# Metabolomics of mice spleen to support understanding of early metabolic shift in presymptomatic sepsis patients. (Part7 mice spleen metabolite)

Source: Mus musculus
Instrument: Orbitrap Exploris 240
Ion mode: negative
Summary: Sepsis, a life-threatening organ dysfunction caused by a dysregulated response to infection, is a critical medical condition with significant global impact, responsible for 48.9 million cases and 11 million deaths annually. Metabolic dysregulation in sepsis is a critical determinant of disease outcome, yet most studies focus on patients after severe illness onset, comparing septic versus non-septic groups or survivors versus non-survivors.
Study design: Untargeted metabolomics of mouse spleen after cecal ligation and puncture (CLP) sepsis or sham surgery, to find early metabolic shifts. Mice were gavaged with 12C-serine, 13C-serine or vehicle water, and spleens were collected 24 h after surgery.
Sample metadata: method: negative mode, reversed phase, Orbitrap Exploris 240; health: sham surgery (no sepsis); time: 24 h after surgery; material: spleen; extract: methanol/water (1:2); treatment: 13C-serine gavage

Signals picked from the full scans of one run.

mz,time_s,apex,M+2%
478.129,307,4.6e5,-
332.031,307,2.8e5,-
190.018,307,2.3e5,-
484.217,307,2.1e5,-
322.003,307,2.0e5,-
311.974,307,1.9e5,-
324.168,307,1.9e5,-
480.125,307,1.7e5,-
359.230,307,1.1e5,-
313.971,307,1.0e5,-
287.034,307,9.1e4,-
112.040,307,9.0e4,-
329.183,307,8.6e4,-
277.005,307,7.3e4,-
286.026,307,6.3e4,-
327.986,308,4.5e5,-
89.024,308,3.3e5,-
301.050,308,2.8e5,-
488.158,308,2.8e5,-
291.021,308,2.7e5,-
456.168,308,2.7e5,-
326.998,308,2.4e5,-
644.285,308,1.8e5,-
317.094,308,1.7e5,-
342.052,308,1.6e5,-
328.995,308,1.5e5,-
554.222,308,1.3e5,-
344.051,308,1.3e5,-
202.122,308,1.2e5,-
293.018,308,9.8e4,-
88.040,308,9.1e4,-
269.112,308,9.0e4,-
334.023,308,7.9e4,-
428.215,308,7.4e4,-
315.117,308,7.4e4,-
446.980,308,7.0e4,-
404.005,308,6.4e4,-
237.088,309,4.5e5,-
300.042,309,2.8e5,-
309.113,309,2.5e5,-
385.257,309,2.2e5,-
290.013,309,1.5e5,-
332.146,309,1.3e5,-
393.178,309,9.7e4,-
414.034,309,8.4e4,-
340.151,309,8.0e4,-
730.940,309,7.8e4,-
759.450,309,7.6e4,-
348.996,309,6.6e4,-
294.110,309,5.5e5,-
376.066,309,3.0e5,-
423.037,309,2.3e5,-
366.215,309,1.7e5,-
413.008,309,1.6e5,-
378.040,309,1.6e5,-
402.979,309,1.3e5,-
375.189,309,1.0e5,-
273.065,309,7.4e4,-
404.976,309,6.2e4,-
465.211,311,8.9e4,-
571.219,311,7.1e4,-
212.104,311,4.4e5,-
375.943,311,3.9e5,53
365.071,311,3.4e5,-
337.137,311,2.6e5,-
343.198,311,2.3e5,-
320.146,311,2.1e5,-
287.055,311,2.0e5,-
411.920,311,2.0e5,-
319.066,311,1.9e5,-
413.917,311,1.7e5,-
419.063,311,1.0e5,-
315.167,311,9.5e4,-
367.048,311,9.3e4,-
399.008,311,9.3e4,-
242.115,311,8.6e4,-
289.052,311,7.9e4,-
488.273,311,6.2e4,-
385.972,312,3.2e5,38
857.955,312,8.9e4,-
134.988,312,7.5e4,-
339.838,312,7.4e4,-
252.076,312,6.5e4,-
415.914,312,6.2e4,-
217.866,313,1.4e5,-
373.173,313,1.1e5,-
183.848,313,9.6e4,-
522.269,313,9.0e4,-
185.845,313,6.8e4,-
221.843,313,6.7e4,-
231.871,313,6.2e4,-
553.238,313,2.1e5,-
789.453,313,7.5e4,-
402.113,314,4.6e5,-
324.097,314,3.4e5,-
286.026,314,3.1e5,-
287.034,314,2.9e5,-
288.120,314,2.1e5,-
275.997,314,2.0e5,-
329.220,314,1.9e5,-
351.116,314,1.5e5,-
326.094,314,1.1e5,-
330.036,314,9.7e4,-
432.964,314,8.0e4,-
289.034,314,7.4e4,-
400.019,314,7.4e4,-
277.994,314,6.0e4,-
428.136,315,4.0e5,-
474.142,315,3.8e5,-
371.071,315,2.4e5,-
277.005,315,2.1e5,-
312.982,315,1.8e5,-
143.119,315,1.6e5,-
510.126,315,1.1e5,-
303.078,315,1.1e5,-
328.037,315,1.1e5,-
314.979,315,1.0e5,-
315.968,315,1.0e5,-
255.096,315,9.8e4,-
389.990,315,8.2e4,-
293.055,315,8.2e4,-
188.106,315,8.0e4,-
355.235,315,7.7e4,-
334.980,315,7.4e4,-
320.007,315,7.0e4,-
201.088,315,6.6e4,-
309.978,315,6.3e4,-
327.168,315,6.2e4,-
412.020,315,3.6e5,19
302.066,315,3.4e5,-
89.024,315,3.1e5,-
343.199,315,2.8e5,-
329.085,315,2.3e5,-
334.077,315,1.6e5,-
366.014,315,1.1e5,-
449.215,315,9.7e4,-
257.078,315,9.7e4,-
304.063,315,9.3e4,-
511.945,315,7.9e4,-
457.192,315,6.4e4,-
411.012,316,2.6e5,-
362.042,316,1.3e5,-
400.983,316,9.8e4,-
725.846,316,9.7e4,-
721.200,316,8.3e4,-
390.954,316,7.2e4,-
401.991,316,7.0e4,-
249.136,317,1.7e5,-
908.476,317,1.1e5,-
215.869,317,2.2e5,-
125.873,317,1.9e5,-
126.881,317,1.6e5,-
127.870,317,1.3e5,-
317.139,317,1.0e5,-
219.845,317,9.8e4,-
340.141,317,8.5e4,-
326.830,317,6.5e4,-
439.231,317,6.0e4,-
331.178,318,3.0e5,-
385.998,318,2.9e5,-
396.026,318,2.8e5,-
375.969,318,2.7e5,-
357.961,318,2.3e5,-
377.965,318,1.5e5,-
187.861,318,9.1e4,-
790.386,318,8.4e4,-
221.093,318,8.2e4,-
407.193,318,6.7e4,-
387.994,318,6.1e4,-
89.024,319,3.3e5,-
538.133,319,1.3e5,-
659.301,319,8.4e4,-
428.050,319,6.9e4,-
373.040,319,6.8e4,-
315.065,319,5.1e5,-
342.002,319,4.8e5,-
341.013,319,4.3e5,67
305.036,319,4.0e5,-
314.057,319,2.3e5,-
485.207,319,1.8e5,-
329.134,319,1.7e5,-
460.995,319,1.7e5,-
216.137,319,1.6e5,-
356.068,319,1.6e5,71
283.128,319,1.4e5,-
171.150,319,1.4e5,-
331.109,319,1.4e5,-
307.033,319,1.3e5,-
317.065,319,1.3e5,-
304.028,319,1.3e5,-
528.210,319,1.0e5,-
365.135,319,9.5e4,-
368.031,319,9.3e4,-
315.168,319,8.7e4,-
364.019,319,8.6e4,-
349.119,319,8.5e4,-
472.996,319,7.9e4,-
348.038,319,7.1e4,-
359.230,319,7.0e4,-
383.052,319,6.9e4,-
213.088,320,3.2e5,-
597.211,320,1.4e5,-
629.128,320,8.2e4,-
373.173,321,5.5e5,-
357.214,321,4.5e5,-
277.083,321,2.9e5,-
613.136,321,2.5e5,-
387.189,321,1.9e5,-
346.162,321,1.8e5,-
469.949,321,1.6e5,-
302.135,321,1.2e5,-
308.102,321,1.1e5,-
381.155,321,1.0e5,-
386.118,321,9.0e4,-
397.062,321,7.5e4,-
332.147,321,6.2e4,-
444.001,321,3.3e5,-
389.168,321,3.0e5,-
689.161,321,2.7e5,-
774.447,321,2.5e5,-
488.999,321,2.3e5,-
316.152,321,2.0e5,-
290.118,321,1.9e5,-
355.126,321,1.8e5,-
485.005,321,1.6e5,-
468.941,321,1.4e5,-
433.973,321,1.4e5,-
478.971,321,1.4e5,-
450.249,321,1.1e5,-
471.946,321,1.0e5,-
589.932,321,1.0e5,-
412.064,321,1.0e5,-
470.937,321,8.7e4,-
459.171,321,8.2e4,-
437.053,322,4.5e5,-
820.327,322,4.2e5,-
532.264,322,3.2e5,-
427.024,322,2.7e5,31
392.055,322,2.7e5,27
403.097,322,2.1e5,-
578.270,322,2.0e5,-
416.995,322,1.6e5,-
382.026,322,1.3e5,-
131.035,322,1.2e5,-
528.265,322,1.2e5,-
460.045,322,1.2e5,-
418.003,322,1.1e5,-
371.266,322,1.1e5,-
324.133,322,9.5e4,-
277.119,322,9.4e4,-
418.992,322,8.6e4,-
780.401,322,8.4e4,-
314.172,322,6.8e4,-
537.986,322,6.4e4,-
607.194,322,6.2e4,-
534.226,323,1.6e5,-
387.225,323,1.1e5,-
330.167,323,1.0e5,-
391.047,323,1.0e5,-
312.095,323,4.9e5,-
301.131,323,4.1e5,-
302.066,323,3.3e5,-
411.012,323,1.5e5,-
400.983,323,1.4e5,-
493.219,323,1.3e5,-
390.954,323,1.1e5,-
304.063,323,1.1e5,-
329.220,323,1.0e5,-
571.235,323,1.0e5,-
329.085,323,7.4e4,-
440.263,323,6.8e4,-
221.947,324,3.0e5,-
126.881,324,2.2e5,-
364.199,324,1.7e5,-
515.247,324,1.3e5,-
437.089,324,1.0e5,-
257.914,324,8.8e4,-
138.907,324,8.6e4,-
231.871,324,7.1e4,-
123.902,324,7.0e4,-
349.868,324,6.6e4,-
258.916,324,6.0e4,-
283.068,325,5.1e5,-
215.869,325,3.2e5,-
125.873,325,2.8e5,-
136.910,325,2.5e5,-
217.866,325,2.2e5,-
180.900,325,2.1e5,-
229.874,325,2.1e5,-
137.899,325,2.0e5,-
127.870,325,1.8e5,-
180.973,325,1.6e5,-
128.878,325,1.4e5,-
177.957,325,1.4e5,-
211.918,325,1.3e5,-
197.902,325,1.2e5,-
819.428,325,1.2e5,-
219.845,325,1.2e5,-
172.868,325,1.1e5,-
183.848,325,1.1e5,-
256.955,325,1.1e5,-
221.842,325,9.7e4,-
681.861,325,9.2e4,-
205.840,325,8.8e4,-
207.837,325,8.4e4,-
238.858,325,7.8e4,-
248.887,325,6.7e4,-
182.897,325,6.5e4,-
167.928,325,6.4e4,-
192.993,325,6.1e4,-
162.839,325,3.9e5,-
160.842,325,3.8e5,-
336.859,325,2.2e5,24
470.238,325,1.9e5,-
170.871,325,1.7e5,-
164.836,325,1.4e5,-
187.861,325,9.8e4,-
326.830,325,9.5e4,-
185.845,325,7.7e4,-
189.858,325,7.0e4,-
343.199,325,6.6e4,-
170.833,325,6.3e4,-
410.042,326,4.7e5,-
400.013,326,4.7e5,-
389.984,326,4.6e5,64
226.120,326,3.9e5,-
343.235,326,3.6e5,-
581.269,326,2.1e5,-
294.123,326,1.9e5,-
221.093,326,1.8e5,-
365.044,326,1.5e5,-
402.010,326,1.4e5,-
379.112,326,1.3e5,-
479.988,326,1.1e5,-
459.930,326,1.0e5,-
372.139,326,9.8e4,-
391.235,326,9.7e4,-
304.152,326,9.2e4,-
355.015,326,9.0e4,-
469.959,326,8.2e4,-
932.460,326,7.9e4,-
367.045,326,6.6e4,-
291.116,326,6.3e4,-
384.988,327,5.7e5,37
233.097,327,3.3e5,-
374.959,327,3.3e5,-
376.956,327,2.0e5,-
357.961,327,1.4e5,-
817.964,327,1.2e5,-
459.171,327,1.2e5,-
321.985,327,1.0e5,-
359.958,327,9.7e4,-
696.296,327,8.1e4,-
173.926,327,6.6e4,-
332.013,327,6.0e4,-
443.263,327,4.9e5,-
286.071,327,4.7e5,30
489.268,327,3.6e5,-
479.239,327,3.4e5,40
341.085,327,3.1e5,-
364.087,327,2.4e5,-
381.155,327,2.4e5,-
718.380,327,1.9e5,-
274.141,327,1.6e5,-
506.258,327,1.6e5,-
481.079,327,9.5e4,-
408.174,327,9.3e4,-
557.256,327,7.3e4,-
297.058,327,6.6e4,-
383.151,327,6.5e4,-
399.188,327,6.0e4,-
408.095,327,6.0e4,-
379.023,328,3.2e5,24
378.016,328,2.7e5,-
450.149,328,2.4e5,-
258.146,328,2.1e5,-
357.214,328,1.9e5,-
403.963,328,1.7e5,-
367.987,328,1.4e5,-
405.960,328,1.2e5,-
347.086,328,8.4e4,-
368.994,328,8.4e4,-
235.109,328,7.5e4,-
374.021,328,6.7e4,-
478.948,328,6.1e4,-
359.183,329,2.6e5,-
390.037,329,1.4e5,-
351.144,329,1.3e5,-
430.181,329,1.1e5,-
338.184,329,7.6e4,-
132.868,329,2.6e5,-
681.296,329,1.3e5,-
317.091,329,9.1e4,-
399.273,329,7.5e4,-
346.162,329,6.5e4,-
317.045,330,5.2e5,-
776.359,330,1.4e5,-
416.252,330,6.8e4,-
352.101,331,2.7e5,-
272.125,331,2.1e5,-
